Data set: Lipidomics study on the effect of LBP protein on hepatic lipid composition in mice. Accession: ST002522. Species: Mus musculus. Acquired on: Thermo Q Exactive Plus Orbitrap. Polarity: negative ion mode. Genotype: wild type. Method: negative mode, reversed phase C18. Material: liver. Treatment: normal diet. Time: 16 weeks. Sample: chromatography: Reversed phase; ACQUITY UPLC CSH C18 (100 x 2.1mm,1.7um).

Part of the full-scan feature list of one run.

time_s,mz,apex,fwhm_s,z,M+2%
926,272.796,3.8e4,15,-,-
926,209.116,3.6e4,42,-,-
927,215.024,5.3e4,12,-,-
927,240.869,5.0e4,26,-,-
927,375.842,4.5e4,8,-,-
927,269.138,4.0e4,45,-,-
927,493.239,4.0e4,21,-,-
927,280.936,3.8e4,8,-,-
928,214.992,6.0e4,14,-,-
928,204.955,3.8e4,44,-,-
930,301.544,1.7e5,12,-,-
930,734.824,5.1e4,45,-,-
930,255.122,4.6e4,89,-,-
930,919.704,4.0e4,11,-,-
930,323.184,3.6e4,16,-,-
931,1495.952,1.2e5,6,1,71
931,836.595,6.1e4,7,-,-
931,293.210,5.0e4,109,-,-
931,253.179,3.8e4,67,-,-
933,227.163,4.3e4,181,-,-
933,708.824,4.2e4,15,-,-
933,494.833,3.9e4,8,-,-
934,804.570,1.1e5,7,-,-
934,784.699,5.4e4,5,-,-
935,724.796,4.8e4,40,-,-
935,672.855,4.7e4,60,-,-
935,605.885,4.5e4,12,-,-
935,438.871,4.2e4,14,-,-
935,404.927,4.1e4,14,-,-
935,760.837,3.6e4,7,-,-
935,317.158,3.5e4,37,-,-
937,827.386,5.3e4,55,-,-
937,314.930,4.6e4,42,-,-
937,792.855,4.2e4,11,-,-
938,475.883,4.1e4,70,-,-
939,248.055,4.3e4,81,-,-
939,648.851,4.1e4,16,-,-
939,275.878,4.1e4,21,-,-
939,1094.297,3.9e4,30,-,-
939,522.831,3.6e4,12,-,-
939,576.860,3.6e4,12,-,-
941,1397.937,6.8e4,8,1,-
941,205.024,5.3e4,74,-,-
941,394.850,4.9e4,116,-,-
941,217.996,4.5e4,59,-,-
941,1514.927,4.4e4,7,-,-
941,589.897,4.1e4,12,-,-
941,303.143,4.0e4,25,-,-
941,420.903,3.7e4,37,-,-
941,700.477,3.6e4,11,-,-
942,520.833,9.0e4,82,-,-
942,273.132,4.7e4,105,-,-
942,393.891,4.0e4,14,-,-
942,454.844,3.9e4,42,-,-
942,391.894,3.7e4,19,-,-
944,1445.938,1.2e5,7,1,-
944,225.148,4.4e4,140,-,-
945,1539.940,1.8e5,8,1,53
945,301.539,1.4e5,8,-,-
945,1607.927,9.0e4,7,1,-
945,215.024,6.6e4,9,-,-
945,523.086,4.7e4,86,-,-
945,257.817,3.7e4,41,-,-
946,446.637,2.4e5,6,-,-
946,448.636,1.8e5,6,-,-
946,356.700,1.6e5,6,-,-
946,491.356,7.5e4,18,-,-
946,1529.909,6.4e4,7,-,-
946,846.481,5.1e4,29,-,-
946,298.853,5.1e4,32,-,-
946,238.868,4.2e4,113,-,-
946,1675.917,4.1e4,7,1,-
946,223.096,3.6e4,15,-,-
946,344.711,3.6e4,12,-,-
948,1475.986,2.1e5,8,1,40
948,850.610,1.2e5,6,-,-
948,763.572,1.1e5,12,1,-
948,768.704,6.7e4,7,-,-
948,237.869,4.7e4,22,-,-
948,245.101,3.6e4,44,-,-
949,1497.968,6.8e4,7,1,-
949,214.950,5.5e4,57,-,-
949,214.992,5.0e4,11,-,-
950,325.860,6.5e4,105,-,-
950,718.851,4.3e4,56,-,-
952,301.539,1.3e5,10,-,-
952,398.852,9.5e4,167,-,-
952,704.810,5.4e4,57,-,-
952,253.106,4.9e4,10,-,-
952,537.094,4.9e4,52,-,-
952,322.891,3.8e4,54,-,-
953,393.891,4.8e4,11,-,-
955,257.210,4.6e4,399,-,-
955,249.962,4.5e4,86,-,-
956,215.064,5.6e4,27,-,-
956,408.808,4.5e4,96,-,-
957,692.850,3.9e4,11,-,-
957,456.810,3.7e4,8,-,-
959,708.824,4.6e4,14,-,-
960,638.821,4.4e4,39,-,-
960,275.148,4.2e4,171,-,-
960,430.859,3.7e4,42,-,-
961,1425.970,1.3e5,11,1,46
961,323.184,3.9e4,37,-,-
961,256.861,3.9e4,38,-,-
963,1473.968,2.5e5,7,1,47
963,1541.950,8.7e4,5,1,-
963,1225.504,7.3e4,4,-,-
963,795.589,4.5e4,26,-,-
963,494.833,4.0e4,59,-,-
964,1499.980,4.7e4,6,-,-
964,792.855,4.4e4,42,-,-
965,1478.000,1.2e5,8,1,-
965,579.238,5.1e4,127,-,-
965,281.210,4.1e4,19,-,-
965,379.080,3.6e4,35,-,-
967,511.849,6.6e4,130,-,-
967,318.869,3.9e4,18,-,-
967,426.846,3.7e4,49,-,-
968,568.836,7.6e4,98,-,-
968,215.024,5.8e4,49,-,-
968,605.884,4.2e4,18,-,-
968,284.193,3.8e4,27,-,-
968,376.828,3.7e4,33,-,-
970,271.153,4.2e4,37,-,-
970,522.831,4.2e4,15,-,-
970,327.252,3.6e4,23,-,-
971,288.856,3.7e4,20,-,-
972,459.078,4.1e4,28,-,-
972,203.939,3.9e4,61,-,-
974,299.184,4.9e4,217,-,-
974,692.851,4.5e4,23,-,-
974,708.824,4.1e4,29,-,-
975,700.477,4.3e4,12,-,-
975,272.796,3.7e4,16,-,-
975,288.934,3.7e4,7,-,-
976,466.839,7.9e4,146,-,-
976,636.823,5.8e4,61,-,-
976,214.953,4.8e4,27,-,-
976,281.852,3.7e4,59,-,-
978,1427.986,1.1e5,8,1,45
978,392.853,4.6e4,151,-,-
978,782.826,4.3e4,38,-,-
979,1401.970,7.6e4,7,1,-
980,469.107,7.6e4,177,-,-
980,1455.002,4.7e4,8,-,-
980,648.850,3.9e4,39,-,-
980,292.771,3.8e4,24,-,-
982,805.619,2.0e5,29,1,23
982,888.527,7.0e4,32,-,-
983,575.860,4.3e4,56,-,-
983,282.250,3.6e4,99,-,-
984,238.930,2.1e5,335,-,-
984,502.846,6.6e4,82,-,-
984,374.831,5.5e4,113,-,-
984,215.064,5.3e4,70,-,-
984,459.881,5.1e4,35,-,-
984,985.629,3.7e4,11,-,-
986,366.872,6.4e4,27,-,-
986,526.851,5.8e4,42,-,-
986,734.824,5.0e4,8,-,-
987,230.898,4.2e4,82,-,-
987,257.937,3.8e4,23,-,-
987,410.862,3.6e4,40,-,-
989,436.891,4.3e4,181,-,-
989,427.859,4.1e4,23,-,-
989,336.892,4.0e4,18,-,-
989,256.234,3.7e4,37,-,-
989,475.883,3.6e4,43,-,-
990,457.314,1.0e5,49,-,-
990,215.163,4.2e4,79,-,-
991,301.540,6.0e4,11,-,-
991,493.239,5.7e4,63,-,-
991,406.878,5.0e4,27,-,-
991,443.828,4.9e4,65,-,-
991,292.771,4.3e4,5,-,-
991,281.210,3.7e4,10,-,-
993,1403.982,6.2e4,7,1,-
993,213.148,5.3e4,190,-,-
993,248.885,3.8e4,56,-,-
993,229.179,3.6e4,41,-,-
994,572.174,5.4e4,61,-,-
994,806.620,4.6e4,11,-,-
994,413.886,4.4e4,110,-,-
994,247.808,4.1e4,19,-,-
994,215.068,4.0e4,12,-,-
995,214.998,1.3e5,59,-,-
995,375.711,4.2e4,31,-,-
997,434.859,6.8e4,48,-,-
997,460.822,3.6e4,15,-,-
998,443.862,9.3e4,165,-,-
998,324.848,5.4e4,11,-,-
998,391.894,4.3e4,53,-,-
999,262.805,6.3e4,58,-,-
999,231.122,4.6e4,42,-,-
999,662.827,4.2e4,30,-,-
999,501.821,3.9e4,8,-,-
999,422.834,3.6e4,12,-,-
1001,527.868,5.5e4,27,-,-
1001,253.106,4.0e4,34,-,-
1001,433.833,3.9e4,10,-,-
1001,449.852,3.7e4,12,-,-
1002,456.810,4.6e4,38,-,-
1002,307.853,4.0e4,15,-,-
1003,492.818,4.3e4,19,-,-
1005,301.545,5.8e4,16,-,-
1005,481.873,4.2e4,25,-,-
1008,285.906,7.5e4,53,-,-
1008,225.958,6.1e4,55,-,-
1008,404.926,4.5e4,27,-,-
1008,283.153,4.0e4,37,-,-
1008,341.194,3.6e4,12,-,-
1009,239.901,2.1e5,116,-,-
1009,294.177,8.1e4,20,-,-
1009,230.047,5.1e4,112,-,-
1009,327.252,4.2e4,12,-,-
1009,300.260,3.9e4,37,-,-
1010,214.950,6.0e4,67,-,-
1010,921.707,4.4e4,27,-,-
1010,253.143,4.1e4,55,-,-
1012,203.091,3.9e4,109,-,-
1013,308.914,1.2e5,311,-,-
1013,433.833,3.8e4,11,-,-
1013,275.112,3.7e4,30,-,-
1014,490.820,4.2e4,27,-,-
1016,296.229,4.0e4,56,-,-
1016,724.869,4.0e4,10,-,-
1016,209.925,3.9e4,63,-,-
1016,358.859,3.7e4,7,-,-
1017,375.875,1.1e5,76,-,-
1017,443.828,4.5e4,8,-,-
1017,575.860,4.4e4,12,-,-
1019,432.862,8.7e4,80,-,-
1019,271.919,3.6e4,15,-,-
1020,440.887,4.1e4,71,-,-
1021,500.849,9.0e4,14,-,-
1021,426.846,3.7e4,46,-,-
1024,229.872,1.5e5,116,-,-
1024,344.133,9.4e4,61,-,-
1024,309.169,6.5e4,25,-,-
1024,221.153,5.7e4,100,-,-
1024,499.326,4.7e4,34,-,-
1024,324.252,4.2e4,34,-,-
1024,303.143,4.2e4,119,-,-
1024,300.918,3.9e4,42,-,-
1024,268.005,3.8e4,32,-,-
1024,205.986,3.7e4,29,-,-
1025,587.687,1.1e5,16,-,-
1025,207.868,8.2e4,7,-,-
1025,292.771,6.3e4,7,-,-
1025,299.958,6.0e4,97,-,-
1025,362.734,5.6e4,35,-,-
1025,429.148,5.2e4,44,-,-
1025,208.943,5.0e4,10,-,-
1025,287.111,3.7e4,42,-,-
1027,588.687,2.3e5,16,-,-
1027,375.711,1.6e5,6,-,-
1027,500.823,1.6e5,6,1,-
1027,447.638,1.5e5,7,-,-
1027,377.708,1.2e5,6,-,-
1027,586.685,1.2e5,15,-,-
1027,380.269,7.1e4,82,-,-
1027,879.659,6.2e4,15,-,-
1027,215.024,6.0e4,60,-,-
1027,355.703,5.6e4,10,-,-
1027,379.080,4.1e4,27,-,-
1027,214.989,3.7e4,11,-,-
1028,877.658,1.4e5,38,-,-
1028,231.869,6.6e4,115,-,-
1028,247.808,4.6e4,25,-,-
1028,292.043,4.4e4,84,-,-
1028,214.013,3.5e4,72,-,-
1028,342.234,3.5e4,20,-,-
1029,207.101,3.9e4,120,-,-
1031,959.564,5.3e4,7,-,-
1031,524.798,4.1e4,7,-,-
1032,878.660,1.1e5,25,-,-
1032,301.544,4.4e4,8,-,-
1032,248.055,4.3e4,61,-,-
1032,561.837,4.0e4,54,-,-
1032,456.811,4.0e4,8,-,-
1032,638.821,3.9e4,9,-,-
1032,827.386,3.9e4,8,-,-
1034,391.894,4.4e4,42,-,-
1034,269.138,4.4e4,36,-,-
1034,666.837,4.0e4,11,-,-
1034,534.826,4.0e4,20,-,-
1035,636.824,5.3e4,37,-,-
1035,605.082,3.8e4,15,-,-
1036,253.106,4.3e4,164,-,-
1036,714.840,3.9e4,11,-,-
1038,490.821,4.1e4,57,-,-
1039,485.345,2.3e5,426,-,-
1039,471.330,1.7e5,105,-,-
1039,275.878,5.6e4,102,-,-
1039,231.122,4.4e4,59,-,-
1039,575.860,4.1e4,45,-,-
1040,379.266,2.3e5,289,-,-
1040,236.103,1.3e5,11,-,-
1040,377.708,1.1e5,11,-,-
1040,379.707,6.7e4,18,-,-
1042,283.776,5.7e4,55,-,-
1042,214.992,5.6e4,49,-,-
1042,481.873,3.8e4,29,-,-
1043,507.872,1.1e5,102,-,-
1043,484.831,5.3e4,22,-,-
1043,228.159,5.2e4,218,-,-
1043,324.848,4.1e4,18,-,-
1044,388.823,9.2e4,54,-,-
1044,223.976,6.6e4,76,-,-
1044,562.145,5.9e4,131,-,-
1044,281.210,3.9e4,101,-,-
1046,431.854,4.1e4,33,-,-
1046,392.835,3.8e4,39,-,-
1047,385.950,4.8e4,117,-,-
1047,214.989,3.8e4,12,-,-
1047,270.799,3.7e4,31,-,-
1051,1001.611,5.3e4,10,-,-
1051,459.881,4.2e4,70,-,-
1053,919.705,1.5e5,22,1,37
1053,292.043,4.4e4,46,-,-
1054,255.195,5.9e4,199,-,-
1054,472.333,5.5e4,137,-,-
1055,378.273,4.4e4,45,-,-
1055,209.116,4.3e4,84,-,-
1055,224.802,3.7e4,38,-,-
1057,458.318,3.6e4,35,-,-
1058,327.252,3.6e4,37,-,-
1059,215.067,5.1e4,37,-,-
1061,283.226,4.3e4,60,-,-
1061,331.174,4.3e4,93,-,-
1062,513.376,5.1e4,86,-,-
1062,275.112,4.1e4,41,-,-
1062,271.153,3.7e4,93,-,-
1063,484.831,3.8e4,23,-,-
1063,499.326,3.6e4,46,-,-
1065,253.179,4.4e4,68,-,-
1065,207.101,4.2e4,66,-,-
1065,265.154,3.6e4,22,-,-
1066,214.952,5.4e4,10,-,-
1066,256.861,4.9e4,94,-,-
1066,433.834,4.3e4,74,-,-
1066,394.850,3.7e4,19,-,-
1068,300.918,4.1e4,35,-,-
1068,369.904,4.0e4,81,-,-
1069,315.831,7.4e4,65,-,-
1069,987.785,5.7e4,22,-,-
1069,456.810,4.5e4,55,-,-
1069,205.024,4.0e4,63,-,-
1070,361.161,7.8e4,156,-,-
1070,1094.296,4.1e4,46,-,-
1070,381.865,3.7e4,12,-,-
1072,556.812,4.2e4,12,-,-
1072,449.852,4.1e4,39,-,-
1072,207.868,3.8e4,49,-,-
1073,257.937,3.8e4,83,-,-
1073,415.107,3.6e4,10,-,-
1076,317.829,6.6e4,109,-,-
1076,827.385,5.5e4,64,1,-
1076,587.236,5.0e4,40,-,-
1076,253.808,4.8e4,29,-,-
1076,230.898,4.6e4,57,-,-
1077,410.809,4.0e4,22,-,-
1078,282.250,4.1e4,27,-,-
1081,266.019,3.9e4,52,-,-
1084,403.262,7.2e4,154,-,-
1084,243.086,5.5e4,31,-,-
1084,253.143,4.1e4,74,-,-
1084,311.167,3.8e4,35,-,-
1085,459.324,2.2e5,244,-,-
1085,264.765,2.2e5,209,-,-
1085,216.005,1.5e5,14,-,-
1085,358.698,1.0e5,25,-,-
1085,253.808,4.9e4,18,-,-
1085,1102.873,4.8e4,33,-,-
1085,405.265,4.3e4,74,-,-
1085,415.107,4.1e4,30,-,-
1085,251.981,3.9e4,31,-,-
1085,256.770,3.8e4,18,-,-
1087,267.846,5.7e4,55,-,-
1087,1092.298,5.1e4,87,-,-
1088,299.000,4.5e4,158,-,-
1088,575.861,3.8e4,25,-,-
1089,459.078,5.5e4,168,-,-
1092,554.113,8.3e4,70,-,-
1092,460.327,8.0e4,151,-,-
1092,283.153,4.1e4,46,-,-
1092,265.154,4.0e4,7,-,-
1092,391.869,3.9e4,36,-,-
1094,301.544,6.3e4,25,-,-
1094,408.887,4.3e4,44,-,-
1095,255.820,2.3e5,117,-,-
1095,216.005,1.7e5,29,-,-
1095,214.949,6.2e4,26,-,-
1095,484.831,4.6e4,10,-,-
1096,377.270,1.4e5,303,-,-
1096,552.117,9.3e4,78,-,-
1096,265.849,7.5e4,105,-,-
1096,246.853,4.2e4,38,-,-
1096,292.771,4.0e4,78,-,-
